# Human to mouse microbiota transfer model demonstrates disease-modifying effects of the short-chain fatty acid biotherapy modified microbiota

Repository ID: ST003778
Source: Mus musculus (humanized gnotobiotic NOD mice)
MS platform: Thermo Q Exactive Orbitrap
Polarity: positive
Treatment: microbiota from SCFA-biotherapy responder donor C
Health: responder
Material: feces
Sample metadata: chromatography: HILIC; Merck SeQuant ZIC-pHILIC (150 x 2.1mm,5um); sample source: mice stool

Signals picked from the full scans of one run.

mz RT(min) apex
170.082 11.42 3.0e7
302.136 11.42 1.5e7
157.061 11.43 9.4e7
283.129 11.45 8.5e6
236.150 11.46 2.1e7
327.167 11.46 1.9e7
294.120 11.46 6.7e6
174.077 11.51 7.1e6
188.092 11.52 2.9e7
217.069 11.52 6.5e6
187.108 11.55 1.6e7
205.098 11.57 1.4e7
186.113 11.57 1.1e7
204.135 11.57 9.7e6
188.071 11.57 6.1e6
218.129 11.58 9.2e6
261.145 11.58 6.9e6
345.178 11.60 2.3e7
258.182 11.62 5.4e7
244.080 11.65 1.1e7
222.098 11.65 8.6e6
189.124 11.66 2.2e8
204.087 11.66 1.7e7
268.105 11.66 1.4e7
130.050 11.66 1.3e7
148.097 11.66 7.2e6
162.113 11.68 1.9e7
198.077 11.69 2.3e7
224.113 11.69 2.1e7
246.096 11.71 1.2e7
229.069 11.71 7.4e6
310.150 11.71 6.8e6
260.125 11.74 9.3e6
206.103 11.74 9.0e6
222.134 11.75 7.6e6
185.064 11.77 5.6e6
276.156 11.80 3.3e7
200.104 11.80 2.0e7
341.207 11.80 5.7e6
331.162 11.83 9.7e6
244.093 11.87 1.5e7
112.051 11.87 7.2e6
184.072 11.87 6.7e6
266.076 11.89 6.1e6
160.097 11.90 4.7e7
281.150 11.93 8.8e6
274.093 11.98 5.1e7
216.087 11.98 2.7e7
198.088 11.98 8.2e6
132.113 12.00 4.3e7
314.085 12.00 2.5e7
277.090 12.00 1.1e7
230.103 12.00 8.8e6
254.089 12.01 5.9e6
242.103 12.04 1.6e7
211.072 12.04 6.0e6
290.124 12.07 6.3e6
173.043 12.07 6.0e6
175.108 12.09 1.0e7
363.141 12.09 6.8e6
278.124 12.12 6.1e6
303.119 12.16 1.8e7
130.087 12.18 3.2e7
318.130 12.18 1.1e7
172.109 12.18 1.0e7
246.109 12.18 8.4e6
239.140 12.18 6.7e6
141.066 12.18 5.6e6
234.078 12.18 5.4e6
159.077 12.19 1.2e7
397.136 12.22 6.4e6
289.152 12.27 7.3e6
335.161 12.28 1.2e7
318.081 12.28 5.7e6
200.092 12.30 1.3e7
296.099 12.31 1.5e7
371.194 12.31 9.5e6
118.086 12.36 4.5e7
124.100 12.36 1.0e7
256.093 12.42 5.5e6
189.124 12.44 3.2e7
218.114 12.44 2.2e7
232.130 12.45 2.4e7
182.093 12.50 2.3e7
202.083 12.50 1.4e7
347.095 12.50 9.9e6
190.108 12.51 4.4e7
222.134 12.51 6.0e6
230.114 12.53 1.1e8
128.954 12.53 2.5e7
146.118 12.53 1.3e7
116.084 12.54 7.7e6
138.053 12.57 6.0e6
116.062 12.60 9.1e6
116.071 12.65 1.5e9
122.085 12.65 3.0e7
117.068 12.65 5.8e6
231.134 12.66 1.3e7
116.063 12.68 1.3e7
332.076 12.68 1.1e7
361.172 12.71 3.7e7
116.082 12.71 1.1e7
327.116 12.71 6.5e6
170.093 12.72 1.5e7
178.108 12.72 9.0e6
286.128 12.72 7.6e6
116.055 12.75 6.0e6
254.103 12.77 1.6e7
158.093 12.77 1.1e7
205.082 12.77 6.7e6
190.144 12.78 5.0e7
174.077 12.78 2.1e7
215.103 12.78 1.0e7
124.039 12.80 2.6e7
198.088 12.80 5.9e6
256.082 12.81 1.4e8
220.118 12.81 9.6e6
288.204 12.81 6.2e6
272.113 12.83 1.1e7
164.092 12.88 3.2e7
233.114 12.88 7.8e6
264.108 12.89 9.7e6
234.078 12.91 6.3e6
199.083 12.92 1.5e7
160.111 12.94 1.6e7
160.159 12.94 1.2e7
160.145 12.94 9.2e6
328.115 12.94 8.0e6
161.131 12.95 7.3e6
160.134 12.97 1.8e9
290.136 12.97 8.1e6
286.091 12.97 5.4e6
284.125 12.98 6.3e6
162.113 13.00 8.9e7
206.103 13.00 7.0e6
146.118 13.01 5.5e8
160.147 13.01 1.3e7
323.064 13.01 6.9e6
182.082 13.04 6.1e7
134.081 13.04 3.0e7
165.055 13.06 7.6e6
276.120 13.07 3.2e7
146.082 13.07 1.0e7
166.054 13.16 1.0e7
216.087 13.16 7.5e6
259.129 13.18 1.1e7
160.097 13.19 1.9e7
357.178 13.19 8.4e6
319.100 13.19 6.6e6
175.108 13.27 7.9e6
320.146 13.28 1.3e7
176.092 13.33 8.0e7
246.109 13.35 9.0e6
337.137 13.35 7.5e6
262.140 13.36 2.0e7
315.155 13.36 7.4e6
233.114 13.38 7.8e6
270.097 13.42 1.2e7
192.124 13.42 7.4e6
260.125 13.44 3.7e7
162.077 13.44 6.8e6
240.087 13.48 1.1e8
323.183 13.50 5.9e6
258.098 13.51 2.7e7
228.099 13.51 5.8e6
370.198 13.53 1.7e7
286.140 13.55 7.8e6
277.140 13.56 7.0e6
364.148 13.59 1.2e7
304.150 13.59 1.0e7
365.182 13.61 2.4e7
303.119 13.61 8.6e6
239.140 13.61 7.1e6
342.166 13.62 1.8e7
104.071 13.62 1.1e7
266.124 13.62 6.1e6
314.110 13.70 9.4e6
168.077 13.73 8.6e7
283.141 13.76 1.2e7
130.087 13.76 7.5e6
140.035 13.81 1.5e7
241.130 13.82 1.7e7
214.072 13.82 7.3e6
205.119 13.84 9.6e6
305.135 13.88 6.2e6
230.114 13.90 6.2e6
272.125 13.91 6.2e7
322.177 13.93 5.4e6
176.092 14.03 1.7e7
285.145 14.03 8.2e6
130.098 14.07 1.1e7
224.113 14.07 6.5e6
258.110 14.08 2.1e8
280.092 14.08 1.5e7
252.109 14.10 5.5e6
205.082 14.14 7.7e6
297.145 14.17 1.1e7
291.156 14.22 1.5e7
273.145 14.23 5.4e6
146.082 14.26 1.0e7
379.183 14.31 6.2e6
204.087 14.34 6.2e6
276.144 14.37 1.5e7
269.150 14.37 1.0e7
132.066 14.40 2.4e7
307.150 14.40 1.9e7
226.072 14.40 1.2e7
239.140 14.40 9.0e6
212.054 14.40 7.6e6
190.072 14.43 2.9e7
159.077 14.43 7.1e6
203.140 14.46 7.4e6
356.182 14.49 8.8e6
229.130 14.51 2.3e7
120.066 14.51 2.2e7
217.130 14.52 1.2e7
156.077 14.54 4.8e7
132.077 14.58 5.1e7
230.114 14.61 2.2e7
203.053 14.63 4.3e7
302.135 14.64 2.0e7
316.151 14.64 1.3e7
225.124 14.67 3.8e7
204.098 14.69 8.5e6
189.124 14.73 4.1e7
317.146 14.73 1.5e7
129.066 14.73 1.0e7
175.072 14.75 8.9e6
134.081 14.75 7.2e6
90.055 14.77 3.1e7
90.055 14.81 3.0e7
331.126 14.83 9.9e6
94.062 14.83 5.4e6
272.125 14.84 1.2e7
148.061 14.89 2.7e8
299.161 14.90 1.9e7
274.140 14.90 9.5e6
348.129 14.92 9.0e6
227.140 14.92 9.0e6
130.050 14.96 6.1e7
190.119 14.98 7.1e6
175.108 14.99 1.0e7
357.166 15.01 7.4e6
154.088 15.02 1.3e7
147.077 15.04 9.2e7
273.156 15.04 4.6e7
285.120 15.04 5.4e6
271.129 15.08 1.7e7
308.134 15.08 7.3e6
224.056 15.08 5.7e6
120.066 15.16 6.7e6
320.146 15.18 3.6e7
417.199 15.18 1.5e7
255.134 15.19 8.9e7
312.083 15.19 6.0e6
335.064 15.21 5.6e6
301.151 15.25 3.3e7
134.045 15.27 2.3e7
331.125 15.27 9.3e6
101.060 15.34 8.3e7
329.173 15.34 7.5e6
118.086 15.36 8.0e8
100.076 15.36 3.9e7
266.124 15.37 6.1e6
118.101 15.39 6.5e6
104.071 15.40 7.4e6
118.095 15.40 6.4e6
126.022 15.47 4.4e7
496.301 15.48 1.6e7
148.097 15.48 1.2e7
216.064 15.50 4.3e7
198.098 15.51 1.8e7
184.074 15.53 1.2e7
332.157 15.54 1.0e7
280.140 15.54 8.2e6
146.082 15.56 9.2e7
219.027 15.56 1.3e7
128.071 15.56 6.5e6
276.120 15.59 3.3e7
495.298 15.62 4.6e7
434.190 15.63 2.7e7
164.092 15.63 8.8e6
272.136 15.63 7.8e6
287.136 15.63 6.7e6
336.141 15.63 6.4e6
337.161 15.63 5.4e6
259.141 15.65 1.1e7
275.161 15.65 8.8e6
197.056 15.66 1.5e7
134.081 15.75 9.6e7
371.182 15.85 6.5e6
176.104 15.86 1.2e8
311.161 15.86 7.7e6
399.145 15.86 5.9e6
159.077 15.88 4.3e7
214.060 15.91 1.7e7
317.146 15.91 5.7e6
106.050 15.92 7.3e6
192.160 15.94 1.6e7
315.156 16.00 3.1e7
303.167 16.02 4.0e7
301.151 16.03 1.0e7
288.094 16.03 8.7e6
341.123 16.03 6.4e6
281.150 16.06 1.1e7
360.150 16.06 9.7e6
230.187 16.08 1.7e7
381.080 16.19 1.0e7
329.171 16.23 5.9e6
204.099 16.25 8.1e6
289.151 16.39 1.1e7
383.229 16.40 2.2e7
168.030 16.50 1.2e7
297.145 16.56 4.5e7
276.120 16.56 2.9e7
263.161 16.56 7.1e6
369.214 16.59 1.6e7
148.097 16.62 5.5e6
391.171 16.79 1.3e7
219.135 16.84 7.1e6
247.141 16.88 1.6e7
448.205 16.94 8.8e6
250.052 16.94 6.7e6
249.145 16.99 5.8e6
291.167 17.00 2.3e7
357.118 17.08 6.3e7
319.161 17.10 3.8e8
341.144 17.10 9.2e6
187.145 17.10 7.0e6
349.136 17.16 8.8e6
309.166 17.33 8.0e6
146.154 17.33 7.5e6
277.151 17.42 6.9e6
357.166 17.43 5.8e6
216.147 17.50 9.3e6
180.087 17.51 5.4e6
263.161 17.62 6.9e6
321.177 17.70 1.0e7
276.119 17.78 1.0e7
148.133 18.07 6.4e8
246.182 18.32 2.8e7
337.172 18.40 3.5e7
247.166 18.61 1.5e7
124.087 18.67 1.4e7
351.177 19.11 7.4e6
252.171 19.46 1.1e7
226.156 19.58 3.4e7
315.171 19.71 1.3e7
340.260 19.72 4.2e7
373.234 19.74 6.0e6
195.113 19.75 1.3e7
212.140 19.79 9.9e7
145.134 19.90 2.3e7
144.618 19.98 2.7e7
375.192 19.98 2.2e7
227.140 19.98 1.7e7
288.229 19.98 9.7e6
376.195 20.02 5.5e6
341.207 20.04 5.8e6
252.171 20.10 1.0e7
137.610 20.13 1.3e7
274.213 20.13 5.3e6
282.182 20.31 5.6e6
104.107 20.36 1.0e7
294.182 20.36 9.2e6
342.202 20.36 6.1e6
238.155 20.42 1.9e7
309.166 20.42 6.5e6
152.629 20.43 7.8e6
151.626 20.50 4.8e8
253.155 20.51 1.8e7
268.166 20.51 5.5e6
104.107 20.69 1.5e8
302.171 20.69 8.5e6
257.150 20.70 2.5e7
358.198 20.73 8.9e6
298.176 20.73 7.9e6
223.145 20.73 6.8e6
331.166 20.73 6.7e6
372.213 20.73 5.3e6
175.145 20.75 1.3e7
131.118 20.80 3.8e7
114.092 20.80 6.0e6
354.203 20.84 6.8e6
203.151 20.86 3.4e7
328.187 20.89 5.9e7
391.187 20.94 2.1e7
183.113 20.94 7.8e6
353.219 20.96 1.6e7
414.203 20.96 1.5e7
205.155 20.97 1.3e7
317.171 21.00 7.7e6
383.229 21.00 6.6e6
137.610 21.02 8.5e6
447.257 21.03 2.1e7
388.208 21.05 1.2e7
189.160 21.06 2.8e7
329.219 21.08 1.3e7
400.208 21.10 2.2e7
313.176 21.11 9.2e6
